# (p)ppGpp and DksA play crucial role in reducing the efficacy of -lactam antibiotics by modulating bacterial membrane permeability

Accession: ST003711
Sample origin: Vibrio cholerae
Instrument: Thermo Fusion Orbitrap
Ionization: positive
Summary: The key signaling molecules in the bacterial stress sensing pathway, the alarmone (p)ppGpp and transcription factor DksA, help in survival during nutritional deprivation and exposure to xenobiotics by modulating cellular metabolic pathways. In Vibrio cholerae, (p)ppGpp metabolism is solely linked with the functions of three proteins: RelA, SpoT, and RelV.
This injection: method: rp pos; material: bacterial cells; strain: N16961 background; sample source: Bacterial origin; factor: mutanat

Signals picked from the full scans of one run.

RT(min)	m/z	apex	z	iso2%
10.77	688.9865	1.4e4	-	-
10.77	151.1117	9.4e3	-	-
10.77	237.2214	9.3e3	-	-
10.77	105.0398	7.6e3	-	-
10.77	477.1463	7.5e3	-	-
10.77	708.9729	6.5e3	-	-
10.80	698.4996	4.2e4	1	-
10.80	303.2320	4.0e4	-	-
10.80	364.2246	3.3e4	-	-
10.80	275.2008	2.4e4	-	-
10.80	764.4168	2.3e4	1	38
10.80	684.4698	2.1e4	2	-
10.80	447.2504	1.5e4	-	-
10.80	360.7454	1.1e4	-	-
10.80	359.2107	1.0e4	-	-
10.80	556.5301	8.4e3	-	-
10.80	125.9863	6.7e3	-	-
10.83	669.0667	3.9e4	-	-
10.83	659.9627	3.8e4	-	-
10.83	323.2557	2.6e4	-	-
10.83	352.7392	2.6e4	-	-
10.83	660.9561	1.5e4	-	-
10.83	670.0800	1.4e4	-	-
10.83	390.7297	1.1e4	-	-
10.83	343.7340	1.1e4	-	-
10.83	391.2247	9.9e3	-	-
10.83	459.8272	9.1e3	-	-
10.83	399.2720	9.0e3	-	-
10.83	380.2221	8.6e3	-	-
10.83	223.2057	8.5e3	-	-
10.83	554.5140	7.5e3	-	-
10.86	703.4515	3.2e4	2	-
10.86	664.2780	2.1e4	1	-
10.86	200.2009	1.9e4	-	-
10.86	372.2108	9.6e3	-	-
10.86	277.2164	8.6e3	-	-
10.86	265.2526	7.9e3	-	-
10.89	419.2768	4.5e4	-	-
10.89	458.3476	4.1e4	-	-
10.89	766.5319	4.0e4	1	-
10.89	675.4752	3.9e4	2	-
10.89	810.5566	3.0e4	-	-
10.89	282.2792	2.7e4	-	-
10.89	414.3215	2.6e4	-	-
10.89	350.2666	2.0e4	-	-
10.89	441.3211	1.8e4	-	-
10.89	687.9791	1.6e4	-	-
10.89	340.3938	1.2e4	-	-
10.89	166.2467	8.4e3	-	-
10.91	771.4876	3.4e4	-	-
10.91	608.4294	2.9e4	-	-
10.91	466.2930	2.3e4	-	-
10.91	529.3734	2.2e4	-	-
10.91	573.4002	2.0e4	-	-
10.91	485.3474	1.7e4	-	-
10.91	664.2936	1.5e4	-	-
10.91	353.2407	1.2e4	-	-
10.91	443.2979	9.7e3	-	-
10.91	155.0295	8.4e3	-	-
10.91	737.5806	8.0e3	-	-
10.91	353.7191	7.0e3	-	-
10.94	285.2425	4.4e4	-	-
10.94	327.2530	1.2e4	-	-
10.94	702.4480	1.2e4	-	-
10.94	748.4417	1.1e4	-	-
10.97	351.2505	1.6e4	-	-
10.97	429.1986	1.5e4	-	-
10.97	445.1706	1.4e4	-	-
10.97	344.2256	1.2e4	-	-
10.97	708.4553	1.2e4	-	-
10.97	825.5606	1.1e4	-	-
10.97	95.0856	9.7e3	-	-
10.97	141.1638	8.1e3	-	-
11.00	702.5078	4.5e4	1	-
11.00	371.1628	4.1e4	1	-
11.00	380.3370	3.9e4	-	-
11.00	363.3106	3.7e4	-	-
11.00	450.3190	3.1e4	-	-
11.00	186.0042	3.1e4	-	-
11.00	376.1741	2.9e4	-	-
11.00	682.4552	2.2e4	2	-
11.00	342.7263	2.0e4	-	-
11.00	676.4764	1.9e4	-	-
11.00	399.7816	1.2e4	-	-
11.00	732.4676	9.4e3	-	-
11.03	693.4760	4.3e4	1	-
11.03	407.3373	4.1e4	-	-
11.03	583.4420	4.0e4	-	-
11.03	627.4676	2.9e4	-	-
11.03	737.5008	2.6e4	-	-
11.03	776.5728	2.4e4	-	-
11.03	671.4951	2.0e4	-	-
11.03	606.3766	1.8e4	-	-
11.03	421.7943	1.3e4	-	-
11.03	781.5282	1.3e4	-	-
11.03	397.1722	1.1e4	-	-
11.03	443.8075	1.1e4	-	-
11.03	257.1900	9.4e3	-	-
11.03	678.5076	7.0e3	-	-
11.06	271.2058	9.8e3	-	-
11.09	352.3211	4.1e4	-	-
11.09	235.2057	2.9e4	-	-
11.09	641.5470	1.7e4	-	-
11.09	604.4416	1.0e4	-	-
11.09	745.4897	9.9e3	-	-
11.09	480.5138	8.4e3	-	-
11.12	365.7385	3.5e4	2	-
11.12	422.2944	3.1e4	-	-
11.12	321.3154	2.7e4	-	-
11.12	764.5425	1.4e4	-	-
11.12	521.3455	9.5e3	-	-
11.12	797.5312	8.9e3	-	-
11.12	753.5236	8.3e3	-	-
11.12	699.5948	8.0e3	-	-
11.12	584.5619	7.7e3	-	-
11.15	610.5403	4.5e4	1	-
11.15	615.4963	4.5e4	1	-
11.15	319.2845	3.7e4	-	-
11.15	772.5849	3.4e4	1	-
11.15	680.4873	3.2e4	-	-
11.15	528.4989	3.2e4	-	-
11.15	336.3108	2.6e4	-	-
11.15	674.4630	2.6e4	-	-
11.15	737.1771	1.5e4	-	-
11.15	734.8563	1.2e4	3	-
11.15	526.3039	1.2e4	2	-
11.15	645.4486	1.0e4	-	-
11.15	391.7541	9.2e3	-	-
11.15	136.9896	8.7e3	-	-
11.18	748.5759	3.6e4	-	-
11.18	247.2057	3.6e4	-	-
11.18	356.2354	2.0e4	-	-
11.18	669.4466	1.8e4	1	-
11.18	821.5281	9.4e3	-	-
11.21	313.1773	3.5e4	-	-
11.21	339.2894	2.6e4	-	-
11.21	721.8321	1.3e4	-	-
11.24	653.5828	4.3e4	1	-
11.24	734.5337	3.0e4	1	-
11.24	934.6407	2.7e4	-	-
11.24	534.4460	2.1e4	-	-
11.24	517.4090	1.4e4	-	-
11.24	605.5507	1.2e4	-	-
11.24	281.0483	9.8e3	-	-
11.24	262.2247	9.5e3	-	-
11.24	467.1021	8.0e3	-	-
11.27	749.5328	4.3e4	-	-
11.27	682.4416	4.2e4	1	-
11.27	337.7071	3.5e4	2	-
11.27	312.3261	3.3e4	-	-
11.27	283.2030	2.8e4	-	-
11.27	349.7071	2.8e4	-	-
11.27	593.5142	1.6e4	-	-
11.27	561.4484	9.7e3	-	-
11.27	282.2216	9.5e3	-	-
11.30	437.3601	4.3e4	-	-
11.30	603.5348	1.9e4	-	-
11.30	846.5257	1.5e4	-	-
11.30	583.5129	1.1e4	-	-
11.30	618.5793	9.8e3	-	-
11.30	723.8192	9.6e3	-	-
11.30	372.2107	8.9e3	-	-
11.33	597.4575	4.4e4	-	-
11.33	355.7340	4.2e4	-	-
11.33	766.5591	3.9e4	1	48
11.33	496.3845	3.9e4	-	-
11.33	751.5177	3.7e4	1	-
11.33	501.3397	3.6e4	-	-
11.33	540.4108	3.2e4	-	-
11.33	545.3660	2.4e4	-	-
11.33	587.4647	2.1e4	-	-
11.33	369.3364	1.9e4	-	-
11.33	722.1672	1.9e4	-	-
11.33	350.3265	1.9e4	-	-
11.33	523.2341	1.7e4	-	-
11.33	428.8023	1.6e4	-	-
11.33	790.5883	1.6e4	-	-
11.33	273.2214	1.4e4	-	-
11.33	432.4048	1.3e4	-	-
11.33	406.7890	1.3e4	-	-
11.33	795.5440	1.2e4	-	-
11.33	732.4547	1.1e4	-	-
11.33	144.0656	7.7e3	-	-
11.36	179.0703	4.2e4	-	-
11.36	578.5226	3.9e4	1	-
11.36	408.3320	3.6e4	-	-
11.36	452.3582	3.5e4	-	-
11.36	540.5353	1.0e4	-	-
11.36	365.2325	8.9e3	-	-
11.36	820.5336	8.1e3	-	-
11.39	429.1985	1.3e4	-	-
11.39	565.4828	1.2e4	-	-
11.39	746.4970	1.1e4	-	-
11.42	498.4881	4.0e4	1	-
11.42	378.3347	4.0e4	-	-
11.42	356.3159	2.7e4	-	-
11.42	733.5577	1.9e4	-	-
11.42	351.2505	1.7e4	-	-
11.42	285.2213	1.5e4	-	-
11.42	551.5048	1.4e4	-	-
11.42	120.9804	1.4e4	-	-
11.42	343.2277	1.3e4	-	-
11.42	713.4924	1.3e4	-	-
11.42	333.3000	1.2e4	-	-
11.42	127.1118	7.6e3	-	-
11.45	653.4412	4.1e4	1	-
11.45	392.7621	1.7e4	-	-
11.45	411.1876	1.7e4	-	-
11.45	434.3243	1.6e4	-	-
11.45	698.4985	1.3e4	-	-
11.45	933.1235	8.9e3	-	-
11.45	467.1022	7.6e3	-	-
11.48	368.4250	3.2e4	1	-
11.48	275.2370	2.8e4	-	-
11.48	437.2663	2.3e4	-	-
11.48	419.2559	2.2e4	-	-
11.48	582.5092	2.1e4	-	-
11.48	736.8420	1.5e4	-	-
11.48	588.4680	8.6e3	-	-
11.51	565.5668	2.1e4	1	-
11.51	537.8782	1.5e4	-	-
11.51	706.5291	9.8e3	-	-
11.53	475.2819	4.1e4	-	-
11.53	522.5973	3.8e4	1	-
11.53	737.5156	3.5e4	-	-
11.53	549.2500	2.2e4	-	-
11.53	757.4319	2.0e4	-	-
11.53	733.4318	1.8e4	-	-
11.53	722.4861	1.3e4	2	-
11.53	289.2737	1.1e4	-	-
11.53	759.4487	1.0e4	-	-
11.53	121.0165	8.8e3	-	-
11.56	732.5543	3.8e4	-	-
11.56	708.9745	2.4e4	2	-
11.56	370.7578	2.1e4	-	-
11.56	522.4599	1.6e4	-	-
11.56	724.9777	1.5e4	-	-
11.56	586.5404	1.4e4	-	-
11.56	162.9737	1.4e4	-	-
11.56	705.4897	1.0e4	-	-
11.59	737.0050	4.1e4	-	-
11.59	715.4526	1.7e4	-	-
11.59	447.3466	1.3e4	-	-
11.59	563.4648	1.1e4	-	-
11.59	769.4995	1.0e4	-	-
11.59	730.5013	9.5e3	-	-
11.59	468.4776	9.3e3	-	-
11.59	285.1911	9.1e3	-	-
11.62	552.4138	2.4e4	-	-
11.62	587.5485	1.6e4	-	-
11.62	400.4151	1.2e4	-	-
11.62	449.3605	1.0e4	-	-
11.65	539.3907	2.3e4	-	-
11.65	867.6717	2.1e4	-	-
11.65	477.3701	2.0e4	-	-
11.65	407.3329	1.3e4	-	-
11.68	697.4961	3.7e4	-	-
11.68	721.5471	3.4e4	-	-
11.68	341.2685	3.3e4	-	-
11.68	693.9997	3.1e4	-	-
11.68	418.3530	2.4e4	-	-
11.68	710.4985	1.9e4	-	-
11.68	399.3471	1.4e4	-	-
11.68	382.3318	1.4e4	-	-
11.68	771.5749	1.3e4	-	-
11.68	421.3289	1.3e4	-	-
11.68	890.1157	1.2e4	2	-
11.68	716.2861	1.1e4	-	-
11.68	590.5483	8.5e3	-	-
11.71	435.2051	4.5e4	-	-
11.71	678.5065	4.4e4	1	-
11.71	419.2294	4.3e4	-	-
11.71	441.2004	3.5e4	-	-
11.71	458.2331	3.0e4	-	-
11.71	430.2013	2.9e4	-	-
11.71	466.3504	2.8e4	-	-
11.71	762.5048	2.5e4	-	-
11.71	493.2508	2.4e4	-	-
11.71	443.1986	2.4e4	-	-
11.71	693.4702	2.0e4	-	-
11.71	429.2401	1.8e4	-	-
11.71	287.2368	1.6e4	-	-
11.71	528.8611	1.6e4	-	-
11.71	69.0700	1.5e4	-	-
11.71	737.4804	1.5e4	-	-
11.71	690.6001	1.4e4	-	-
11.71	610.6135	1.2e4	-	-
11.71	842.4940	1.1e4	-	-
11.71	130.9649	1.1e4	-	-
11.71	277.1798	9.6e3	-	-
11.74	421.2536	2.5e4	-	-
11.74	673.4800	2.3e4	1	-
11.74	411.2250	2.2e4	-	-
11.74	551.3648	1.6e4	-	-
11.74	902.5154	1.5e4	-	-
11.77	589.4289	2.8e4	1	-
11.77	628.4992	2.6e4	-	-
11.77	633.4547	1.9e4	-	-
11.77	567.4466	1.4e4	-	-
11.77	677.4812	1.2e4	-	-
11.80	385.7246	4.2e4	2	-
11.80	584.4733	4.1e4	1	-
11.80	413.3238	4.0e4	1	-
11.80	545.4025	3.7e4	1	-
11.80	408.3685	2.5e4	-	-
11.80	369.2975	2.3e4	-	-
11.80	391.3416	2.2e4	-	-
11.80	435.3681	2.2e4	-	-
11.80	152.9693	2.1e4	-	-
11.80	523.4206	1.8e4	-	-
11.80	130.9648	1.6e4	-	-
11.80	370.7584	1.5e4	-	-
11.80	233.1148	1.0e4	-	-
11.80	163.1118	9.9e3	-	-
11.83	363.7228	3.5e4	2	-
11.83	678.4703	2.7e4	1	-
11.83	479.3943	2.6e4	-	-
11.83	757.4319	2.6e4	1	-
11.83	727.5072	2.4e4	2	-
11.83	733.4323	2.0e4	1	-
11.83	419.7147	2.0e4	-	-
11.83	416.7455	1.9e4	-	-
11.83	379.7349	1.7e4	2	-
11.83	103.0066	1.6e4	-	-
11.83	553.3689	1.6e4	-	-
11.83	759.4486	1.4e4	-	-
11.83	724.9773	1.3e4	-	-
11.83	769.4988	1.2e4	-	-
11.83	787.4796	1.1e4	-	-
11.83	743.9831	1.1e4	-	-
11.83	721.4809	9.3e3	2	-
11.83	259.0664	7.4e3	-	-
11.83	806.4182	6.0e3	-	-
11.86	790.4462	3.7e4	1	29
11.86	754.4792	3.2e4	1	-
11.86	485.8428	2.9e4	2	-
11.86	351.7228	1.6e4	-	-
11.86	784.4974	1.5e4	1	-
11.86	779.4379	1.4e4	-	-
11.86	772.5182	1.3e4	-	-
11.86	824.4415	1.3e4	-	-
11.86	731.4168	1.2e4	-	-
11.86	401.1670	1.1e4	-	-
11.86	822.4574	1.1e4	-	-
11.86	194.9999	1.0e4	-	-
11.86	711.4769	1.0e4	-	-
11.86	134.0379	9.9e3	-	-
11.86	118.9820	9.5e3	-	-
11.86	414.7002	9.1e3	-	-
11.86	816.4467	8.7e3	-	-
11.86	826.4381	8.4e3	-	-
11.86	388.3422	7.2e3	-	-
11.89	357.1472	1.1e4	-	-
11.89	415.1827	1.1e4	-	-
11.89	335.1652	1.0e4	-	-
11.89	199.0941	9.2e3	-	-
11.92	817.4664	1.9e4	1	-
11.92	478.3680	1.5e4	-	-
11.92	219.0540	1.1e4	-	-
11.92	370.7483	9.9e3	-	-
11.92	131.9615	9.0e3	-	-
11.92	358.3680	9.0e3	-	-
11.92	739.4501	9.0e3	-	-
11.95	393.2976	4.0e4	1	-
11.95	162.9737	3.9e4	-	-
11.95	144.9809	2.0e4	-	-
11.95	134.9587	1.8e4	-	-
11.95	136.0044	1.8e4	-	-
11.95	167.0227	1.6e4	-	-
11.95	180.9842	1.5e4	-	-
11.95	345.1949	1.4e4	-	-
11.95	105.0398	1.3e4	-	-
11.95	372.3191	1.2e4	-	-
11.95	845.4646	1.1e4	-	-
11.95	371.1629	9.6e3	-	-
11.95	175.9852	9.1e3	-	-
11.95	524.3714	7.9e3	-	-
11.95	686.4734	7.9e3	-	-
11.95	236.9150	7.5e3	-	-
11.95	198.0438	5.5e3	-	-
11.98	148.9758	3.7e4	-	-
11.98	135.0322	3.4e4	-	-
11.98	277.0959	1.5e4	-	-
11.98	71.9520	1.4e4	-	-
11.98	158.0125	1.3e4	-	-
11.98	206.1023	1.1e4	-	-
11.98	121.9886	1.0e4	-	-
11.98	317.1272	9.9e3	-	-
11.98	257.1360	8.5e3	-	-
11.98	137.0296	7.3e3	-	-
11.98	207.0628	6.7e3	-	-
12.00	172.9787	4.1e4	-	-
12.00	103.9782	4.1e4	-	-
12.00	142.9494	3.8e4	1	70
12.00	125.9863	3.8e4	-	-
12.00	158.9631	3.1e4	-	-
12.00	255.0588	2.9e4	-	-
12.00	70.9806	2.4e4	-	-
12.00	168.9803	1.9e4	-	-
12.00	176.9744	1.5e4	-	-
